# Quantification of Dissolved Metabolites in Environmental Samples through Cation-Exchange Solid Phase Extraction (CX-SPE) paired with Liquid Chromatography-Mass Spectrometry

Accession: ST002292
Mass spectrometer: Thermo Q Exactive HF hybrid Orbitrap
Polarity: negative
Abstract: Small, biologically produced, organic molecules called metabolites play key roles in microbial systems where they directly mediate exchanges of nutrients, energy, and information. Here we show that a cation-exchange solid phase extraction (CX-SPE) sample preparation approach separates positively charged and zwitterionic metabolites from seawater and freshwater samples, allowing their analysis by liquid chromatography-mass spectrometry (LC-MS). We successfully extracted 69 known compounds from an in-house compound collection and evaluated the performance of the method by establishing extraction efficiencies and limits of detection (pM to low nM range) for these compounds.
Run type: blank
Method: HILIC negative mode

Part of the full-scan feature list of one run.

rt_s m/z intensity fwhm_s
604 202.074 1.5e5 5
604 172.062 1.5e5 5
604 134.072 1.5e5 5
604 216.089 1.3e5 5
604 125.035 1.3e5 6
604 116.025 1.2e5 5
604 165.078 1.2e5 6
604 89.013 1.1e5 4
604 164.082 1.1e5 5
604 161.083 1.0e5 4
604 160.062 9.9e4 5
604 179.056 9.8e4 15
604 191.094 9.6e4 5
604 152.046 9.6e4 5
604 162.078 9.1e4 5
604 98.035 7.3e4 14
604 188.057 7.2e4 7
604 228.089 7.1e4 7
604 155.036 7.0e4 8
604 199.074 5.1e4 10
604 137.046 5.1e4 24
604 188.094 4.9e4 23
604 255.100 4.9e4 8
604 170.046 4.5e4 11
604 158.035 4.4e4 7
604 203.057 4.2e4 48
605 108.039 8.9e4 5
605 138.030 7.7e4 23
605 85.999 6.9e4 5
605 135.019 5.4e4 14
605 224.094 4.9e4 35
605 155.046 4.4e4 7
605 199.007 4.4e4 24
605 115.029 4.3e4 13
606 176.994 1.8e5 14
606 141.030 4.4e4 12
606 227.097 4.3e4 35
606 203.031 4.3e4 11
607 61.001 3.3e5 6
608 114.935 1.7e5 12
609 251.996 4.2e4 6
611 118.050 7.3e4 13
612 94.962 5.1e4 33
613 166.014 2.7e5 9
613 207.030 1.7e5 9
613 61.027 5.7e4 12
613 79.029 4.6e4 20
614 163.040 7.7e4 12
614 212.018 6.2e4 10
614 473.284 4.3e4 4
616 153.981 4.6e4 9
617 191.035 6.5e4 9
617 147.044 6.2e4 10
617 124.001 5.8e4 41
617 209.045 4.2e4 11
618 90.009 2.2e5 11
618 196.064 7.6e4 23
618 142.040 6.9e4 8
618 239.106 5.3e4 6
618 115.029 4.9e4 22
618 141.000 1.5e5 46
618 212.132 7.1e4 11
618 537.213 4.5e4 39
619 179.997 8.7e4 10
619 127.025 6.5e4 12
619 212.016 5.8e4 7
619 301.999 4.2e4 8
619 112.051 4.2e4 21
620 177.981 1.6e5 11
620 61.036 7.4e4 35
620 339.121 6.8e4 9
620 196.064 6.5e4 8
621 114.935 1.4e5 10
621 94.004 6.5e4 8
621 227.105 5.2e4 10
621 199.062 4.7e4 26
621 155.036 4.1e4 9
621 61.005 4.1e4 11
622 212.019 6.9e4 9
622 213.010 5.5e4 11
622 212.878 5.4e4 39
622 223.036 4.7e4 8
623 108.019 1.8e5 13
623 69.008 8.3e4 10
623 76.003 7.9e4 11
623 307.065 6.3e4 8
623 104.024 6.0e4 18
623 143.071 5.7e4 16
623 76.987 5.6e4 33
623 84.027 5.5e4 39
623 202.499 4.9e4 11
623 199.073 4.5e4 11
623 151.051 4.4e4 77
623 211.074 4.3e4 15
624 66.009 2.3e5 12
624 134.072 1.1e5 15
624 167.053 8.4e4 12
624 97.971 6.3e4 8
624 217.072 5.0e4 76
625 157.012 4.7e4 112
625 237.090 4.5e4 11
625 268.022 4.4e4 7
627 221.024 1.2e5 10
627 246.016 8.3e4 12
627 181.072 4.6e4 24
628 167.053 9.2e4 11
629 114.935 1.2e5 4
630 93.034 2.8e5 24
630 61.027 6.0e4 18
630 182.021 4.8e4 10
632 61.997 3.1e5 9
632 85.028 2.9e5 20
632 195.030 5.6e4 10
633 61.002 1.9e5 8
634 283.639 8.6e4 980
634 93.017 4.6e4 76
634 126.030 4.6e4 9
635 223.003 1.4e5 9
635 146.965 1.3e5 84
636 148.952 1.1e5 21
637 61.116 1.9e5 7
637 165.040 1.2e5 36
637 157.086 4.2e4 60
638 61.997 2.8e5 8
638 196.064 6.2e4 32
638 156.951 4.1e4 5
639 144.056 1.8e5 15
639 161.083 1.0e5 5
639 205.073 6.5e4 14
639 230.105 5.3e4 50
639 188.057 5.2e4 15
640 92.032 4.9e4 34
642 377.984 7.1e4 35
642 212.019 6.9e4 39
642 94.963 5.2e4 12
643 114.935 1.3e5 13
644 90.009 2.1e5 11
644 148.062 5.6e4 9
644 94.997 4.3e4 17
645 122.035 3.3e5 10
645 66.009 2.0e5 10
645 149.046 1.8e5 15
645 108.019 1.7e5 6
645 125.035 1.4e5 16
645 116.024 1.4e5 10
645 146.035 1.3e5 6
645 216.089 1.0e5 17
645 119.061 9.4e4 28
645 110.043 9.1e4 10
645 135.056 9.1e4 16
645 154.062 7.4e4 50
645 128.034 6.3e4 15
645 159.030 6.2e4 16
645 188.094 6.0e4 16
645 117.020 5.7e4 7
645 255.101 5.0e4 24
645 137.046 4.6e4 21
645 155.036 4.6e4 36
645 93.045 4.5e4 17
645 158.035 4.5e4 38
645 218.105 4.5e4 8
645 149.054 4.2e4 6
646 225.999 1.6e5 10
646 135.044 7.1e4 10
646 179.035 5.4e4 17
646 155.009 5.2e4 10
646 94.004 4.7e4 13
647 176.057 4.3e4 11
649 167.053 7.3e4 25
650 193.073 4.8e4 34
651 243.100 5.4e4 48
651 123.067 4.1e4 12
653 61.017 7.5e4 20
654 88.039 4.2e4 18
655 94.997 5.1e4 18
657 99.044 2.4e5 17
658 85.028 1.1e5 158
658 128.034 5.8e4 7
658 227.096 4.6e4 5
659 116.928 3.0e5 11
659 135.067 1.1e5 9
659 179.057 1.1e5 5
659 199.007 7.4e4 30
659 126.030 7.2e4 12
659 176.082 6.2e4 13
659 137.046 5.1e4 9
659 84.990 4.2e4 66
660 114.935 1.1e5 10
661 76.003 4.5e4 7
661 108.019 1.6e5 10
661 69.008 6.8e4 7
662 65.997 1.6e5 9
662 312.012 1.5e5 60
662 116.006 6.8e4 16
662 94.004 5.3e4 7
663 210.060 1.5e5 35
663 294.904 1.1e5 49
663 95.984 5.4e4 19
664 207.992 1.4e5 8
664 120.019 5.9e4 16
664 258.922 4.5e4 19
664 310.879 4.4e4 36
665 229.018 1.8e5 9
665 74.961 4.3e4 46
665 250.145 4.1e4 24
665 92.033 4.1e4 27
665 159.004 4.1e4 9
667 114.004 1.6e5 9
667 200.986 9.6e4 21
667 244.906 5.3e4 44
668 141.000 1.4e5 22
668 334.897 7.9e4 26
668 193.014 6.0e4 14
668 184.020 4.7e4 12
669 190.991 7.0e4 13
669 400.869 5.0e4 39
670 114.935 1.2e5 11
670 212.016 6.2e4 10
670 215.010 4.9e4 16
671 173.035 4.8e4 39
672 61.002 2.0e5 4
672 69.008 9.0e4 10
672 76.987 6.3e4 18
672 61.027 5.9e4 11
672 79.029 5.2e4 5
674 141.000 1.2e5 9
674 212.017 7.0e4 34
674 203.489 5.1e4 16
675 138.019 2.0e5 171
675 95.060 4.9e4 12
676 146.965 1.5e5 31
676 128.034 7.4e4 45
676 146.055 5.2e4 48
677 171.102 4.6e4 71
678 114.935 9.7e4 4
681 268.925 4.7e4 11
681 170.046 4.7e4 21
682 115.076 1.5e5 359
682 148.952 1.2e5 247
682 94.963 5.5e4 23
682 180.030 5.0e4 18
683 114.935 1.2e5 7
683 300.905 8.0e4 73
683 129.055 7.1e4 50
683 61.027 6.4e4 11
683 137.046 6.0e4 16
683 82.960 5.1e4 27
684 373.024 1.5e5 20
684 212.133 7.1e4 53
684 350.045 6.7e4 19
684 339.201 4.3e4 12
685 156.954 4.1e4 22
685 94.004 4.1e4 9
685 136.936 1.4e5 16
685 183.067 1.2e5 7
685 293.892 1.1e5 14
685 364.890 1.0e5 12
685 156.056 8.8e4 23
685 158.047 8.7e4 5
685 169.052 6.9e4 11
685 188.057 6.6e4 8
685 117.045 5.8e4 20
685 243.100 5.6e4 24
685 132.020 4.5e4 17
686 235.954 1.7e5 30
686 257.013 1.1e5 12
686 140.985 7.5e4 17
686 218.963 6.0e4 12
686 203.057 5.8e4 11
686 108.995 4.9e4 23
686 217.072 4.6e4 34
686 354.867 4.1e4 10
687 234.922 2.9e5 15
687 66.009 2.2e5 11
687 288.910 2.2e5 14
687 93.008 1.9e5 9
687 61.002 1.7e5 9
687 370.870 1.2e5 12
687 135.067 1.2e5 5
687 135.056 9.7e4 10
687 216.922 8.6e4 23
687 196.002 8.5e4 11
687 193.073 8.1e4 8
687 76.003 7.2e4 26
687 237.090 6.9e4 10
687 148.062 6.7e4 8
687 294.889 6.4e4 15
687 199.062 6.3e4 9
687 239.106 6.2e4 4
687 268.902 5.9e4 23
687 228.070 5.5e4 11
687 115.029 5.1e4 16
687 135.030 4.9e4 13
687 211.932 4.5e4 12
687 289.909 4.4e4 11
687 116.034 4.2e4 15
688 133.059 8.0e4 10
688 95.220 5.8e4 19
688 94.740 5.6e4 19
688 61.005 5.1e4 8
688 227.058 4.7e4 154
689 107.037 5.5e4 16
689 245.013 4.2e4 6
690 134.972 1.2e5 15
690 61.017 8.6e4 25
690 287.912 8.0e4 17
690 61.027 7.4e4 17
690 64.000 7.1e4 315
690 142.040 6.1e4 20
690 139.032 5.3e4 30
691 156.944 3.1e5 23
691 313.932 1.4e5 20
691 234.933 1.0e5 65
691 61.036 9.0e4 45
691 209.934 9.0e4 17
691 78.973 7.4e4 13
691 258.922 4.5e4 58
692 352.045 2.3e5 17
692 94.997 9.1e4 14
693 267.073 8.3e4 34
693 116.959 6.3e4 73
694 178.062 4.6e4 16
694 195.906 4.3e4 17
694 76.987 4.1e4 12
695 104.034 1.2e5 14
695 69.008 5.2e4 13
696 89.013 1.5e5 7
696 210.079 1.1e5 17
696 119.024 1.1e5 18
696 239.106 9.5e4 6
696 211.074 6.7e4 17
696 117.020 5.9e4 7
696 148.062 5.2e4 5
696 242.105 4.9e4 13
696 170.046 4.9e4 5
696 155.036 4.7e4 8
696 224.094 4.6e4 26
696 154.087 4.2e4 22
696 158.035 4.1e4 12
697 196.063 6.1e4 8
697 94.004 4.7e4 13
697 113.060 4.3e4 53
698 61.116 2.0e5 23
698 212.132 8.2e4 33
699 199.073 5.0e4 7
701 114.935 9.4e4 4
702 61.002 1.6e5 8
705 272.884 6.3e4 16
706 61.996 3.0e5 10
707 114.935 1.1e5 6
712 146.045 7.5e4 20
712 406.869 4.3e4 15
713 341.110 1.4e5 22
713 233.155 4.2e4 26
714 195.030 6.2e4 15
715 267.073 4.6e4 16
715 235.122 4.2e4 22
716 194.906 3.3e5 6
716 117.928 4.3e4 8
717 189.040 7.6e4 46
717 256.915 7.4e4 21
717 204.089 6.8e4 7
717 169.051 6.6e4 9
717 155.036 6.4e4 9
717 242.105 6.0e4 17
717 78.958 6.0e4 13
717 115.029 4.2e4 13
718 122.035 3.0e5 11
718 108.019 2.1e5 5
718 198.078 1.5e5 19
718 160.051 1.2e5 9
718 76.987 7.1e4 19
718 61.003 6.4e4 11
718 94.962 5.5e4 40
718 179.057 5.1e4 41
718 117.045 5.1e4 13
718 132.020 4.3e4 8
718 116.034 4.1e4 37
719 84.019 7.7e4 24
719 104.024 6.7e4 9
720 207.992 5.2e4 12
720 110.984 4.2e4 20
721 187.098 4.7e4 17
722 148.062 4.8e4 28
722 92.927 4.4e4 46
722 339.201 4.2e4 112
723 61.997 2.6e5 5
723 199.062 4.3e4 20
723 88.039 4.2e4 51
724 406.869 5.2e4 34
725 61.001 3.1e5 8
726 122.035 3.0e5 8
726 66.009 2.6e5 9
726 95.024 2.4e5 24
726 107.024 2.3e5 35
726 177.078 1.8e5 15
726 121.040 1.5e5 17
726 172.062 1.5e5 9
726 114.935 9.2e4 5
726 135.067 8.8e4 6
